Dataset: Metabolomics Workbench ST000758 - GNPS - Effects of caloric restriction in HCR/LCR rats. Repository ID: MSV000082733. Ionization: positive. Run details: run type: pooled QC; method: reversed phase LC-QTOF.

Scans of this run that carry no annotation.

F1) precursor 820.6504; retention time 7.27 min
mass	184.0737	762.5995
abundance	49	100

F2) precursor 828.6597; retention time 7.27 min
mass	184.0735	185.0778	385.2728	666.6295	768.6036	770.6047
abundance	44	6	5	8	13	100

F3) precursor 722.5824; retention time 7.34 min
mass	579.5333	580.5367	581.5403
abundance	10	15	100

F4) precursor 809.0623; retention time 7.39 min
mass	184.0736	579.5386	580.5372	624.5703	625.5172	625.5707	667.5929	721.5700	748.5613	749.5678	750.5722	784.5793	786.6276	788.6184	789.6138	806.0050
abundance	80	5	5	15	5	53	5	8	18	100	9	9	4	41	11	5

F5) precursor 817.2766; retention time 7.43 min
mass	184.0733	185.0770	186.0794	758.6005	759.5635	817.2770
abundance	100	26	12	5	7	14

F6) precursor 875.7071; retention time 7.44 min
mass	184.0735	774.6655	788.6149	817.6362
abundance	32	4	100	11

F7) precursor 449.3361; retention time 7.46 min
mass	59.0631	410.3080	419.3151	449.3332
abundance	63	14	50	100

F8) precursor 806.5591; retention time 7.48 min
mass	184.0735	185.0760	445.3219	573.5908	623.6174	665.5694	665.6086	747.6063	747.6326	773.6387	774.6628	806.5676
abundance	32	4	2	2	2	2	3	2	3	2	1	100

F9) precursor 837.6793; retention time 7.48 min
mass	184.0729	654.5435	654.6193	777.5220	778.5359	778.5721	778.6299	814.6362	819.6442	834.9392	837.6806
abundance	29	6	1	2	11	2	3	3	2	3	100

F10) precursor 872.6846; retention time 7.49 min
mass	184.0739	814.6299
abundance	15	100

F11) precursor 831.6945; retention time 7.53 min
mass	184.0735	773.6526	813.6761	829.0404	831.6919
abundance	19	18	1	1	100

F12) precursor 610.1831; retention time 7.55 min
mass	221.0843	266.9990	281.0511	355.0702	400.9839	415.0367	489.0555	575.5019	577.1258	610.1825
abundance	11	8	10	57	6	5	3	4	3	100

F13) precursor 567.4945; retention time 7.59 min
mass	236.2382	237.2343	265.2750	282.2736	285.2490	313.2727	494.3980	507.2243	532.5093	549.4697	549.4824	549.5417	549.5640	567.4977
abundance	44	10	10	21	5	38	7	58	7	43	86	100	15	71

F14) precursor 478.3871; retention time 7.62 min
mass	88.1145	355.2355	461.2914
abundance	100	4	5

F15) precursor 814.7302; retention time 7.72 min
mass	184.0738	185.0768	796.6749	812.0640
abundance	100	26	11	7

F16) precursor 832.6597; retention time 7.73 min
mass	184.0731	390.3700	612.6083	630.6150	774.6360	788.6710	803.1229	829.9647	832.6593
abundance	5	1	5	5	21	1	5	1	100

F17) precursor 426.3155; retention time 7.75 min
mass	86.1012	118.9259	149.0242	162.9460	184.0761	240.0381	264.2675	304.9736	307.1996	409.2890	417.3137	426.3190
abundance	1	4	1	16	3	4	11	2	1	2	15	100

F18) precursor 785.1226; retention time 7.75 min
mass	125.0047	184.0724	185.0782	604.5861	725.4907	759.5589	767.6848	785.1268
abundance	6	100	10	8	7	7	5	6

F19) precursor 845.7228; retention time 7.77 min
mass	184.0733	787.6684	845.7197
abundance	15	100	16

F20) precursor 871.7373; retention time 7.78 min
mass	184.0737	813.6844	871.7371
abundance	14	100	14

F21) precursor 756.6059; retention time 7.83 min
mass	184.0753	322.3487	335.3378	337.2746	339.2953	365.3025	392.2977	418.3037	420.3219	460.2822	615.5643	738.5770
abundance	13	5	13	100	9	5	5	4	53	9	35	11

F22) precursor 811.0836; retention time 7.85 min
mass	184.0736	264.2680	612.6087	627.5847	630.6165	648.6296	750.5826	751.5795	792.6687	793.6699
abundance	25	31	14	28	40	6	5	50	100	9

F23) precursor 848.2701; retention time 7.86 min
mass	184.0735	221.0835	223.0621	267.0013	281.0534	297.0807	299.0620	341.0168	355.0680	359.0300	371.0998	429.0892	445.1215	503.0966	503.1217	519.1401	593.1592	664.5697	788.5701	789.5718	789.6120	789.6773	790.6240	790.6489	845.9609	848.2728
abundance	20	2	2	2	7	4	2	7	27	2	30	16	20	2	2	3	2	2	2	5	3	7	3	4	1	100

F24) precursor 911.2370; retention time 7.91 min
mass	184.0749	223.0845	283.0509	299.0749	341.0190	343.0125	355.0699	356.0708	357.0698	371.1087	372.1020	429.0918	431.0865	492.0596	537.9642	556.3388	610.9846	611.9778	626.0353	698.0698	699.0600	700.0511	787.1535	788.1299	802.1671	803.1403	803.1741	804.1625	824.6365	851.6273	852.6807	853.6917	876.1682	881.6431	894.2036	911.2382
abundance	2	2	2	3	4	2	2	4	6	3	4	3	3	2	7	4	5	3	6	5	3	6	4	13	4	4	8	48	3	5	14	4	7	3	17	100

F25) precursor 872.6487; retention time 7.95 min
mass	184.0733	813.5757	813.6860	814.6845	872.6444
abundance	7	14	4	56	100

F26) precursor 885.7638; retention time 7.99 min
mass	184.0739	766.6134	824.6691	825.6656	825.7031	826.6702	827.6896	885.7587
abundance	13	7	7	65	8	5	100	12

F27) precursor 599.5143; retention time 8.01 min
mass	59.0625	231.0996	564.5137	599.5164
abundance	22	4	11	100

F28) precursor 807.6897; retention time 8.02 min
mass	184.0723	185.0760	421.3169	600.6120	624.5637	624.6228	666.6008	748.5099	748.6178	805.0812	807.6870
abundance	3	1	1	1	1	9	1	1	22	2	100

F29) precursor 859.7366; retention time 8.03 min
mass	184.0741	801.6836	859.7292
abundance	19	100	23

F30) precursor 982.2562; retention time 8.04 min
mass	73.0492	221.0819	239.0932	281.0521	297.0912	341.0245	355.0737	371.0901	371.1078	400.9829	429.0894	445.1192	475.0135	489.0460	519.1384	534.9545	549.0189	563.0754	594.9484	608.9929	623.0466	637.0850	637.1040	682.9832	683.0238	697.0584	771.0798	785.1027	785.1349	801.1691	859.1326	859.1627	875.1697	921.6538	922.6420	982.2605
abundance	2	4	1	3	2	3	8	4	5	2	3	4	3	2	1	4	4	4	2	5	4	3	3	1	2	6	12	2	12	3	16	8	23	2	7	100

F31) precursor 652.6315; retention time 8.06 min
mass	59.0630	81.0664	263.2423	337.2745	339.2798	339.2965	355.2867	355.3181	379.2826	381.3028	407.3155	407.3412	435.3473	435.3887	491.4196	547.4592	575.4995	603.5072	617.5065	617.5300	617.5517	634.6086	635.5690	652.6304
abundance	6	3	2	6	3	6	34	7	17	2	6	5	12	4	3	6	13	7	4	2	30	17	1	100

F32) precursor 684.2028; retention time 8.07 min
mass	207.0327	221.0845	225.0436	266.9997	281.0514	295.1040	341.0185	355.0706	359.0288	400.9847	429.0887	489.0546	684.2014
abundance	3	9	2	3	6	2	30	25	6	4	52	2	100

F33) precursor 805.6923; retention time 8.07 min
mass	184.0722	185.0756	186.0783	187.0808	330.2761	414.2740	415.2559	494.4403	617.5099	621.4637	622.4898	643.5713	744.6061	745.5663	746.4890	764.5886	770.6308	787.6644	787.6942	788.5278	801.6775	805.6896
abundance	9	3	3	1	1	2	1	1	1	1	3	1	1	1	5	1	1	1	1	2	2	100

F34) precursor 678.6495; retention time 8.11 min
mass	59.0628	81.0681	88.1139	149.1379	184.0684	245.2165	262.2580	263.2436	379.2805	381.2855	381.3000	383.3080	435.3445	489.3777	489.4325	491.4175	580.5427	601.5161	602.5831	618.1983	620.5890	660.6429	661.4685	661.5491	661.5828	676.4495	676.4825	678.6493
abundance	8	1	1	1	1	1	1	1	9	1	8	1	1	1	1	2	2	11	4	4	1	1	3	2	1	1	1	100

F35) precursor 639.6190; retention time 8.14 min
mass	339.2895	340.2934	604.5377	622.5475
abundance	16	18	100	4

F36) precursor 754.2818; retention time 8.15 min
mass	88.0794	88.1134	184.0741	321.2030	369.3477	479.3515	481.3931	639.5649	643.5258	694.4907	695.4765	754.2836
abundance	2	56	3	3	14	4	9	5	3	7	4	100

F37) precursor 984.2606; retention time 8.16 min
mass	221.0890	281.0465	299.0822	355.0669	356.0747	357.0715	371.0909	372.1036	373.1022	445.1182	446.1215	475.0217	551.0076	610.9962	623.0472	668.9525	683.0041	683.0378	684.9865	697.0554	699.0521	771.0682	773.0866	787.0809	787.1368	845.0941	859.1286	861.1385	876.1635	877.1713	923.0502	923.6506	933.1697	949.1854	967.2200	984.2485
abundance	4	3	1	2	3	3	2	2	1	4	1	2	2	1	1	3	3	1	1	2	6	4	4	1	2	2	7	15	1	26	1	1	3	2	1	100

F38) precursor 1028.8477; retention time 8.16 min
mass	149.0229	279.1615	339.2888	391.2827	603.5317	621.5450	638.5702	1028.8442
abundance	9	5	8	58	100	6	66	18

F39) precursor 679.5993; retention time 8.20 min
mass	59.0630	291.2282	380.2957	381.2969	382.3181	602.5330
abundance	100	17	29	19	87	48

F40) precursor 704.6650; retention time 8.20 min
mass	59.0614	184.0753	185.0798	262.2661	369.3512	370.3609	644.3249	644.4124	704.6683
abundance	4	49	14	2	12	12	6	19	100
